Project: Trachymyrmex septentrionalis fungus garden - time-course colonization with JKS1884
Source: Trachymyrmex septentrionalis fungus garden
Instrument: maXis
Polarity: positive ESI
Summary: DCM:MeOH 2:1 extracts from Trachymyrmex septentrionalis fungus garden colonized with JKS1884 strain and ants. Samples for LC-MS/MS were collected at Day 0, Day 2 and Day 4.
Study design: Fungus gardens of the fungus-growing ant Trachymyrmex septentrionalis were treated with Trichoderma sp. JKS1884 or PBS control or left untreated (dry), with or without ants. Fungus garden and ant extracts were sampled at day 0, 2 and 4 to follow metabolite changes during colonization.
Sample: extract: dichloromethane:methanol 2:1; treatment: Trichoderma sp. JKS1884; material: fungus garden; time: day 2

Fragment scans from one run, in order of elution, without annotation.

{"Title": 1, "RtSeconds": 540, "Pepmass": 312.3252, "peak_list": [[97.0992, 35], [111.0904, 44], [121.0639, 29], [134.0792, 21], [145.0382, 21], [149.0626, 21], [150.1286, 25], [154.1681, 19], [211.2280, 25], [238.2583, 25], [253.1374, 22], [255.1694, 21], [268.2584, 31], [292.1380, 20], [292.2914, 30], [294.3126, 228], [295.3158, 40], [310.3027, 45], [310.3320, 28], [312.3252, 999]]}

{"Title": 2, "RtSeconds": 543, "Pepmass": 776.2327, "peak_list": [[109.1066, 153], [163.1140, 98], [167.0562, 147], [184.0746, 454], [207.2021, 96], [223.0648, 293], [225.0474, 212], [277.2056, 95], [281.0491, 201], [285.0154, 100], [288.0117, 116], [299.0591, 484], [301.0566, 207], [303.0179, 172], [355.0695, 999], [356.0728, 284], [357.0693, 155], [359.0331, 441], [371.1026, 127], [373.0765, 184], [429.0904, 240], [433.3124, 139]]}

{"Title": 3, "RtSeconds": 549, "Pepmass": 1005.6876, "peak_list": [[333.2023, 161], [573.3868, 111], [644.4624, 124], [645.4767, 140], [661.4733, 175], [673.4480, 110], [683.4734, 125], [685.4642, 164], [686.4675, 175], [697.5048, 142], [699.4761, 411], [811.5720, 146], [812.5992, 124], [813.5740, 149], [826.5875, 158], [827.5706, 105], [843.5813, 111], [845.5651, 402], [846.5807, 236], [859.5945, 130], [917.6026, 118], [1005.6801, 999]]}

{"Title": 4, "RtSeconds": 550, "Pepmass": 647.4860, "peak_list": [[139.0371, 77], [153.0514, 80], [198.0515, 89], [211.0537, 91], [223.1297, 68], [247.1266, 121], [277.2163, 129], [303.1546, 140], [313.2695, 138], [335.2172, 105], [335.2562, 68], [373.2334, 79], [391.2383, 85], [407.2762, 115], [411.3639, 94], [507.3668, 113], [531.3997, 68], [559.3987, 999], [560.3984, 433], [561.4178, 73], [629.4777, 183], [647.4863, 172]]}

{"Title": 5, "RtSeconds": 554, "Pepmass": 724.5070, "peak_list": [[337.2702, 146], [455.1909, 151], [493.2479, 406], [494.2406, 128], [495.2668, 376], [511.2554, 566], [512.2580, 316], [549.3094, 643], [550.3248, 162], [551.3239, 190], [567.3235, 999], [568.3326, 389], [605.3761, 676], [606.3766, 342], [607.3943, 284], [623.3819, 816], [624.3919, 351], [661.4390, 788], [662.4383, 405], [679.4435, 738], [680.4526, 331], [681.4554, 166]]}

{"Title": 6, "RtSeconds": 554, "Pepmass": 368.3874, "peak_list": [[101.0588, 11], [116.0932, 11], [127.1469, 11], [130.1422, 17], [130.1612, 123], [131.1645, 21], [186.1841, 18], [200.2013, 20], [201.0841, 11], [242.2479, 18], [256.2623, 99], [283.3068, 12], [284.3232, 14], [285.0125, 13], [300.3193, 16], [312.3240, 160], [313.3290, 19], [314.3304, 11], [352.3904, 12], [353.2179, 15], [366.3946, 35], [368.3866, 999]]}

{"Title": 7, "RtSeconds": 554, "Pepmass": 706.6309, "peak_list": [[97.0832, 41], [113.1081, 36], [158.1033, 34], [184.0740, 87], [191.1803, 45], [195.1329, 42], [261.2265, 28], [277.1187, 28], [423.2712, 44], [495.2664, 106], [547.3766, 30], [551.3265, 53], [552.3340, 34], [563.5013, 134], [564.5130, 55], [606.4618, 28], [607.4005, 31], [608.4407, 42], [663.4497, 60], [703.4575, 60], [704.4641, 33], [706.6318, 999]]}

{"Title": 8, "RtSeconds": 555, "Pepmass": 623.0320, "peak_list": [[269.9401, 45], [289.9444, 60], [291.9377, 42], [309.9503, 41], [331.9530, 93], [351.9592, 100], [353.9583, 52], [373.9627, 45], [393.9702, 232], [395.9689, 37], [413.9752, 156], [415.9702, 154], [455.9890, 194], [457.9789, 81], [475.9941, 240], [477.9895, 348], [478.9880, 64], [540.0065, 999], [541.0078, 118], [558.0151, 286], [559.0134, 38], [623.0327, 962]]}

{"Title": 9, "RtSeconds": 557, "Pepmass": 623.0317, "peak_list": [[289.9409, 44], [331.9532, 125], [349.9653, 37], [351.9600, 84], [352.9418, 36], [353.9558, 44], [391.9755, 43], [393.9694, 199], [395.9675, 57], [413.9751, 120], [415.9713, 130], [455.9855, 185], [457.9778, 42], [475.9926, 246], [477.9896, 351], [478.9925, 39], [540.0070, 937], [541.0082, 104], [558.0170, 312], [559.0172, 46], [620.6979, 37], [623.0316, 999]]}

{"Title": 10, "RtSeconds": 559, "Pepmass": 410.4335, "peak_list": [[152.1021, 35], [197.1342, 66], [199.1536, 38], [209.1363, 43], [212.2335, 35], [216.1139, 39], [252.1904, 85], [284.1081, 40], [313.2624, 35], [319.1523, 37], [338.3728, 60], [342.3292, 68], [352.3897, 999], [353.3951, 343], [354.3794, 68], [369.3846, 43], [392.3977, 39], [394.4403, 936], [395.4412, 216], [407.3498, 39], [408.4214, 40], [408.4593, 89]]}

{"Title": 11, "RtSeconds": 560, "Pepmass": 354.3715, "peak_list": [[179.1134, 8], [200.1974, 7], [214.2312, 5], [228.2296, 9], [240.2347, 12], [256.2669, 12], [300.3412, 5], [312.3640, 12], [313.3618, 5], [336.3519, 5], [352.3590, 12], [352.4008, 8], [354.3716, 999]]}

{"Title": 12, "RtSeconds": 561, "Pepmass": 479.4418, "peak_list": [[95.0839, 56], [133.1050, 59], [137.0944, 53], [189.1566, 55], [285.3371, 66], [312.3624, 56], [328.3642, 100], [329.3672, 57], [353.8281, 54], [355.0837, 72], [356.3809, 68], [433.2817, 108], [479.4431, 999]]}

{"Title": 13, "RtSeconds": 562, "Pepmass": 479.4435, "peak_list": [[95.0890, 751], [97.0912, 512], [137.0945, 589], [141.1262, 521], [228.2652, 948], [237.0495, 461], [249.1470, 495], [256.2995, 999], [284.3305, 683], [305.1606, 563], [312.3707, 802], [328.3564, 598], [351.3360, 470], [370.1699, 470], [374.8255, 538], [385.2323, 538], [398.4254, 521], [404.2323, 606], [430.4197, 546], [439.8308, 461], [477.3044, 691]]}

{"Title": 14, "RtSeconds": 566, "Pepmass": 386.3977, "peak_list": [[97.1041, 50], [113.1336, 44], [141.1280, 38], [190.1524, 36], [223.0599, 38], [225.0457, 38], [282.3162, 850], [283.3178, 217], [284.3285, 991], [285.3375, 99], [286.2514, 51], [286.3376, 45], [296.3227, 54], [300.3242, 999], [301.3275, 201], [315.0819, 48], [325.3702, 39], [338.3761, 149], [339.3807, 51], [368.3926, 288], [369.3863, 52], [384.4149, 38]]}

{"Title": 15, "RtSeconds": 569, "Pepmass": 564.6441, "peak_list": [[95.0902, 14], [149.1347, 24], [195.1692, 10], [267.2691, 23], [268.2497, 11], [277.1418, 16], [282.2747, 57], [284.3253, 25], [293.2671, 11], [309.3238, 14], [310.3109, 26], [312.3577, 11], [326.3662, 12], [328.3609, 12], [340.3898, 10], [361.2918, 10], [548.5583, 14], [549.4741, 13], [561.3134, 11], [561.3547, 12], [562.6265, 23], [564.6419, 999]]}

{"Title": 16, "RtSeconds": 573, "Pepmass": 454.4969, "peak_list": [[137.1262, 20], [200.2327, 39], [201.2330, 17], [218.2048, 16], [228.2759, 59], [282.3201, 50], [284.3247, 45], [285.3313, 26], [300.3262, 999], [301.3249, 115], [318.8141, 28], [328.3628, 25], [338.3716, 37], [340.3908, 24], [397.2737, 15], [429.0968, 16], [452.5177, 360]]}

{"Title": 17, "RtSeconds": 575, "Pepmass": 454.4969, "peak_list": [[95.0874, 37], [107.0765, 29], [135.1175, 44], [151.1480, 23], [163.1469, 28], [165.0908, 25], [171.0135, 47], [172.2010, 22], [200.2357, 72], [228.2728, 24], [235.1412, 26], [282.3140, 66], [283.3160, 24], [284.3358, 36], [300.3266, 999], [301.3274, 166], [302.3284, 56], [314.2915, 28], [338.3282, 23], [400.3387, 23], [400.4022, 29], [452.5179, 626]]}

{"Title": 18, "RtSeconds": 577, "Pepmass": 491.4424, "peak_list": [[95.0909, 22], [181.0497, 22], [203.1501, 30], [242.2844, 27], [295.1670, 25], [299.1303, 27], [305.8046, 27], [314.2026, 30], [316.7986, 31], [343.7885, 29], [354.8162, 27], [489.2727, 38], [489.4272, 266], [491.4418, 999]]}

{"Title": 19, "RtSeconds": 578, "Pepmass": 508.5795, "peak_list": [[107.0878, 5], [135.1199, 7], [170.1205, 6], [256.2659, 26], [256.2969, 36], [263.1353, 6], [282.2774, 9], [284.2927, 22], [284.3270, 30], [285.3046, 9], [285.3349, 6], [338.3798, 11], [340.3458, 5], [352.2905, 5], [356.3864, 194], [357.3922, 35], [401.4237, 5], [452.5225, 5], [483.9939, 8], [506.3334, 8], [506.5313, 10], [508.5797, 999]]}

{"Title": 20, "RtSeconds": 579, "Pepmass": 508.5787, "peak_list": [[123.1288, 5], [200.2077, 8], [210.1635, 5], [240.2710, 7], [254.2502, 28], [256.2642, 29], [256.2983, 26], [257.2668, 9], [282.2770, 38], [282.3065, 7], [284.2955, 14], [284.3342, 38], [285.2948, 7], [285.3306, 7], [286.3093, 5], [314.3080, 5], [338.3755, 20], [356.3897, 137], [357.3873, 33], [505.3127, 6], [506.5611, 12], [508.5792, 999]]}

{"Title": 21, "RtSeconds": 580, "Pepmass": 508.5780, "peak_list": [[226.2157, 8], [253.2615, 11], [254.2475, 51], [256.2617, 53], [256.3017, 20], [257.2646, 12], [257.3052, 9], [271.2679, 13], [281.2953, 19], [282.2801, 58], [283.2843, 8], [284.3016, 19], [284.3304, 12], [285.2947, 10], [300.3108, 10], [310.3334, 7], [312.3228, 7], [338.3777, 23], [356.3891, 181], [357.3931, 25], [506.5673, 17], [508.5773, 999]]}

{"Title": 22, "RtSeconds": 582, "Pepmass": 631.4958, "peak_list": [[282.1607, 12], [324.2072, 14], [342.2266, 24], [362.1866, 46], [363.1996, 12], [418.2507, 256], [419.2560, 60], [420.2585, 10], [474.3117, 999], [475.3158, 328], [476.3187, 50], [530.3736, 507], [531.3790, 160], [532.3840, 27], [586.4373, 273], [587.4395, 101], [588.4456, 26], [629.5496, 11]]}

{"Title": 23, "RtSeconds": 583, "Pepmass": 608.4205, "peak_list": [[100.0785, 14], [109.1035, 16], [124.0655, 10], [133.1015, 9], [159.1134, 10], [194.1912, 10], [197.0568, 11], [209.1107, 12], [251.1444, 11], [267.2714, 10], [309.3184, 11], [324.2748, 11], [330.0854, 10], [339.4066, 11], [352.3939, 22], [393.3242, 10], [567.4656, 10], [576.2330, 10], [590.6505, 9], [605.7049, 9], [606.6540, 143], [608.4178, 999]]}

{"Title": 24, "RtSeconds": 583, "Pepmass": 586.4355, "peak_list": [[147.1226, 19], [148.1260, 24], [282.1583, 55], [282.2741, 21], [286.1546, 36], [306.1267, 37], [324.2117, 25], [342.2180, 39], [362.1288, 26], [362.1903, 137], [363.1855, 35], [371.9640, 24], [418.2472, 471], [419.2506, 135], [474.3135, 999], [475.3168, 288], [476.3108, 64], [530.3193, 24], [530.3738, 297], [531.3826, 120], [558.0145, 26], [586.4330, 75]]}

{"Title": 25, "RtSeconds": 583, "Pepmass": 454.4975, "peak_list": [[100.0567, 17], [149.0888, 16], [160.1026, 16], [170.1557, 15], [187.0354, 29], [200.2408, 57], [201.2413, 21], [282.3123, 52], [300.3250, 999], [301.3296, 158], [302.3308, 21], [336.3639, 35], [338.3750, 18], [343.8113, 16], [349.1984, 17], [352.3931, 23], [356.3884, 23], [394.3994, 30], [395.3885, 16], [410.1101, 15], [437.4483, 19], [452.5156, 530]]}

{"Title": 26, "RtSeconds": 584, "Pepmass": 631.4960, "peak_list": [[225.0373, 21], [282.1637, 22], [353.2502, 24], [362.1896, 29], [375.2399, 21], [398.2721, 19], [418.2499, 174], [419.2505, 69], [474.3112, 999], [475.3169, 210], [476.3136, 48], [530.2799, 26], [530.3687, 481], [531.3329, 22], [531.3821, 173], [532.3853, 44], [586.4338, 264], [587.4437, 117], [588.4183, 19], [588.4506, 26], [629.5724, 35], [631.5039, 24]]}

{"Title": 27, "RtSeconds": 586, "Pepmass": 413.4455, "peak_list": [[107.0889, 35], [147.1306, 46], [152.0900, 35], [175.1111, 57], [185.1376, 34], [283.3139, 41], [296.2919, 35], [352.3934, 91], [353.3982, 81], [354.4047, 77], [367.2881, 32], [368.3871, 482], [369.3893, 190], [394.4409, 999], [395.4468, 297], [396.4499, 38], [411.4483, 54], [413.4473, 154]]}

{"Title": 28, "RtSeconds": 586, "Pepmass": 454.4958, "peak_list": [[121.0701, 17], [125.0946, 14], [186.2179, 13], [200.2378, 28], [201.2401, 13], [226.8905, 17], [228.2680, 19], [257.2024, 13], [273.1505, 13], [282.3130, 75], [283.3208, 21], [284.3268, 28], [300.3252, 999], [301.3292, 180], [302.3403, 18], [324.3203, 15], [342.3683, 16], [400.4000, 13], [452.5141, 459]]}

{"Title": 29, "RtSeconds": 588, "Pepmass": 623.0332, "peak_list": [[287.9510, 50], [291.9367, 53], [300.3261, 60], [311.9488, 52], [331.9575, 106], [351.9591, 68], [373.9620, 60], [393.9718, 190], [395.9610, 59], [413.9770, 161], [415.9709, 79], [455.9884, 150], [457.9801, 58], [475.9961, 207], [477.9865, 326], [478.9807, 60], [540.0046, 999], [541.0050, 107], [558.0128, 220], [620.7031, 137], [621.4196, 45], [623.0316, 787]]}

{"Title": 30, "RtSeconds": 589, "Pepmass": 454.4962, "peak_list": [[165.1717, 13], [177.0781, 13], [200.2418, 75], [254.0968, 21], [268.2542, 13], [282.3177, 53], [299.2927, 15], [300.2560, 22], [300.2799, 22], [300.3254, 999], [301.3258, 177], [302.3341, 29], [343.0896, 16], [356.3812, 19], [364.7928, 16], [400.4141, 18], [415.3139, 15], [452.5199, 510]]}
